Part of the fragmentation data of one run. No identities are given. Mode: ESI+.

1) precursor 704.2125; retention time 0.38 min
145.0491 4
163.0591 12
272.0656 3
325.1125 4
353.0906 5
362.0965 30
363.1007 2
365.1051 100
366.1093 6

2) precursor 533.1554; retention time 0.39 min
182.0336 19
191.0381 39
200.0431 21
242.0546 5
251.0576 6
261.0323 5
263.0590 25
272.0653 46
279.0378 12
281.0704 25
321.0490 11
323.0777 4
332.0871 5
344.0856 11
353.0908 44
362.0968 100
363.0984 9
381.0701 5

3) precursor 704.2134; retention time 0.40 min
145.0485 3
163.0592 13
272.0650 3
281.0703 2
325.1127 4
353.0896 4
362.0961 30
365.1050 100
366.1085 6

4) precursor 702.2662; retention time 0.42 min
97.0274 2
127.0385 4
145.0494 14
163.0600 42
164.0606 3
191.0390 3
263.0588 4
272.0641 9
281.0717 4
325.1132 21
326.1199 3
343.1258 4
353.0916 14
362.0965 100
363.0988 7
365.1065 13

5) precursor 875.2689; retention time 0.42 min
281.0678 2
353.0897 5
362.0965 100
363.0988 9
533.1537 10
533.6570 6

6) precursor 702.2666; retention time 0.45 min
127.0392 6
145.0493 14
163.0601 49
200.0448 3
263.0569 3
272.0645 7
281.0698 6
325.1119 18
326.1158 3
343.1222 6
353.0914 18
362.0964 100
363.1001 6
365.1063 13

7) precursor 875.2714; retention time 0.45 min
353.0926 5
362.0966 100
363.0991 12
364.0934 3
533.1537 11
533.6548 5

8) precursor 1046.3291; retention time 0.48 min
163.0610 3
325.1125 4
343.1210 4
362.0970 100
363.1081 6
364.0934 3
365.1049 18
366.1100 2
533.1564 33
533.6564 13
534.1617 5
534.6535 3
535.1522 2

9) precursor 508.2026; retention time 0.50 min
103.0545 3
120.0807 100
121.0837 12
127.0371 3
131.0464 3
138.0540 3
149.0591 7
166.0852 59
167.0885 4
168.0656 2
365.1058 7

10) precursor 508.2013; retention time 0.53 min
101.0613 2
107.0518 4
120.0801 100
121.0866 3
138.0534 4
149.0567 5
166.0853 86
167.0950 5
234.2067 2
264.0726 2
277.0002 2
277.9874 2
279.0393 2
363.0526 2
365.1003 7

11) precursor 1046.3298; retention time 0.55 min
163.0575 5
325.1129 5
343.1214 6
362.0968 100
363.0993 12
364.0890 2
365.1042 10
366.1369 2
533.1551 37
533.6558 14
534.1608 5
704.2386 3

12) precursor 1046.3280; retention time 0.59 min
163.0587 3
325.1125 3
326.1202 3
343.1265 3
362.0966 100
363.0980 10
365.1041 19
533.1551 36
533.6613 16
534.1635 6
702.7250 2

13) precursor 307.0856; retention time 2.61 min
92.0575 11
93.0333 12
108.0464 30
120.0462 31
122.0714 10
123.0786 53
124.0877 100
124.1285 14
136.0382 58
148.0481 10
184.0057 59
186.0344 55
204.0441 93
213.1118 31
222.0225 9
241.1095 85
242.1207 10
307.0836 84

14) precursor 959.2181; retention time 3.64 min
102.0539 3
143.1172 6
183.1484 23
184.1539 3
189.1237 9
211.1431 31
212.1526 4
286.1755 100
287.1793 16
288.1806 2
385.2402 5
764.6669 3
830.6426 3
858.4062 6
858.6627 3
858.9132 5
859.4055 3
887.6668 4

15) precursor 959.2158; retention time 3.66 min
171.0707 6
183.1499 22
199.0810 5
211.1422 20
227.0993 5
286.1757 100
287.1781 18
385.2445 9
387.1592 5
644.0200 6
734.8215 5
805.6288 5
830.6479 6
858.3968 5
858.8873 7
864.1426 5
941.8057 6
948.7010 5

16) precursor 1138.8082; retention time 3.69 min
183.1487 15
201.0879 6
211.1432 10
215.1388 5
233.1630 6
286.1755 100
287.1784 30
1009.4916 5
1010.3623 5
1014.5177 5
1022.1684 5
1038.7856 5
1067.2477 7
1067.5134 6
1067.7649 11
1069.8132 5
1127.1570 5
1138.8081 8

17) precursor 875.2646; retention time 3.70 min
84.0812 5
129.1003 8
157.1322 20
158.1356 7
183.1496 35
185.1286 12
189.1228 10
211.1458 23
212.1435 9
228.1688 8
240.1335 6
244.0918 16
286.1752 100
287.1768 23
385.2367 6
428.2104 6
641.0440 5
714.3807 5

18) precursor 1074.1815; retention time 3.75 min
183.1487 16
189.1230 7
211.1444 22
286.1749 100
287.1786 16
401.2383 4
774.6607 5
775.3429 4
812.7036 3
839.8563 4
896.7457 3
897.0732 4
902.7533 4
939.7830 4
940.4236 5
940.7950 3
978.7896 3
979.1234 8

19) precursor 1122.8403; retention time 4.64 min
183.1496 45
198.1239 32
211.1443 54
226.1189 100
245.1277 53
261.1231 35
268.1666 40
318.1446 37
324.2281 38
340.1624 61
367.2335 36
410.2392 56
453.2466 47
473.2396 43
480.3151 34
566.3284 56
578.2972 36
1038.0474 40

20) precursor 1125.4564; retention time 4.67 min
169.0960 28
183.1493 48
197.1256 24
198.1245 30
211.1433 49
226.1199 100
233.1297 28
245.1266 32
268.1660 36
282.1799 24
324.2289 22
340.1628 34
367.2306 25
410.2396 36
411.2419 27
566.3260 22
578.2939 22
1038.0500 27

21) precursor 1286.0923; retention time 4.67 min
183.1488 49
211.1455 54
226.1197 100
227.1175 24
268.1667 54
318.1457 36
340.1575 29
344.2000 30
367.2327 51
410.2416 32
437.2159 28
453.2433 51
473.2305 24
566.3328 40
1136.1038 56
1136.6228 29
1137.1038 30
1144.6276 21

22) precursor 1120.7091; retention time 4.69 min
120.0798 30
169.0971 49
183.1475 58
211.1422 78
217.1322 30
226.1191 100
245.1293 40
261.1213 29
268.1657 56
318.1453 62
367.2332 30
410.2375 80
453.2476 34
473.2418 45
480.3181 33
566.3261 39
1037.5522 34
1038.0531 30

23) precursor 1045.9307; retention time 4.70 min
183.1480 54
211.1444 73
226.1192 100
245.1353 27
268.1648 60
340.1757 30
344.1981 28
367.2333 29
410.2388 40
453.2522 27
473.2381 36
480.3165 40
515.7704 24
566.3337 28
578.3062 33
677.3965 34
776.4639 28
1037.5537 25

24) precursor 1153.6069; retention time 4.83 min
183.1474 57
211.1431 55
217.1333 29
226.1191 100
245.1279 44
268.1653 30
318.1449 31
340.1629 44
367.2328 30
410.2381 65
453.2467 48
465.2141 34
473.2404 55
584.3092 49
584.8077 32
776.4650 32
889.5496 34
942.4910 29

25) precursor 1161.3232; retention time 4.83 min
183.1477 48
211.1444 50
226.1189 100
227.1223 30
233.1264 25
244.1649 28
245.1287 48
268.1636 40
324.2296 22
340.1642 38
367.2356 29
410.2422 23
436.2569 22
453.2472 30
473.2406 30
619.8212 25
620.3246 24
777.4764 21

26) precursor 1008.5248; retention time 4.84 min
183.1512 36
211.1431 37
217.1323 27
226.1171 100
244.1677 28
268.1641 27
340.1624 31
367.2444 24
410.2404 31
465.2080 25
473.2408 31
566.3274 27
578.3013 33
579.3015 24
584.3029 33
584.8057 28
699.3341 25
942.4940 25

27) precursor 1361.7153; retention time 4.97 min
183.1484 45
198.1253 26
211.1416 52
226.1181 100
227.1201 18
268.1642 25
323.1722 27
340.1616 26
367.2341 29
410.2386 22
436.2563 49
437.2588 20
453.2471 27
473.2388 19
480.3160 22
572.3290 19
624.3698 32
1059.6268 18

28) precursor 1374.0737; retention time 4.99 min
183.1474 35
211.1450 33
226.1180 100
323.1658 19
327.1646 17
342.1808 19
354.1748 16
408.2589 18
436.2552 92
437.2664 22
470.2381 18
511.2862 27
533.3077 16
598.3083 15
697.3751 16
862.4875 17
1059.6085 23
1060.6207 17

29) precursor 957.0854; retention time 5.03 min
169.1320 15
183.1481 38
197.1277 17
198.1231 22
211.1430 38
212.1398 13
226.1190 100
227.1191 19
252.1063 12
261.1215 12
268.1656 12
323.1733 24
354.1773 16
453.2449 16
511.2892 18
598.3055 14
624.3748 21
697.3727 13

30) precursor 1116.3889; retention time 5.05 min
115.0848 17
120.0798 20
183.1478 47
211.1434 72
226.1174 100
226.1513 18
227.1215 31
261.1237 23
268.1683 32
323.1722 33
356.1939 17
367.2373 19
410.2402 29
436.2580 26
473.2447 26
480.3193 18
889.5324 15
917.4752 18

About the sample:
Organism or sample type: Homo sapiens
Instrument: maXis
Run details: extract: methanol-water (4:1); clinical group: healthy; method: positive ESI, C18 RP-UPLC, maXis Impact, 10 uL injection; material: breast milk
Repository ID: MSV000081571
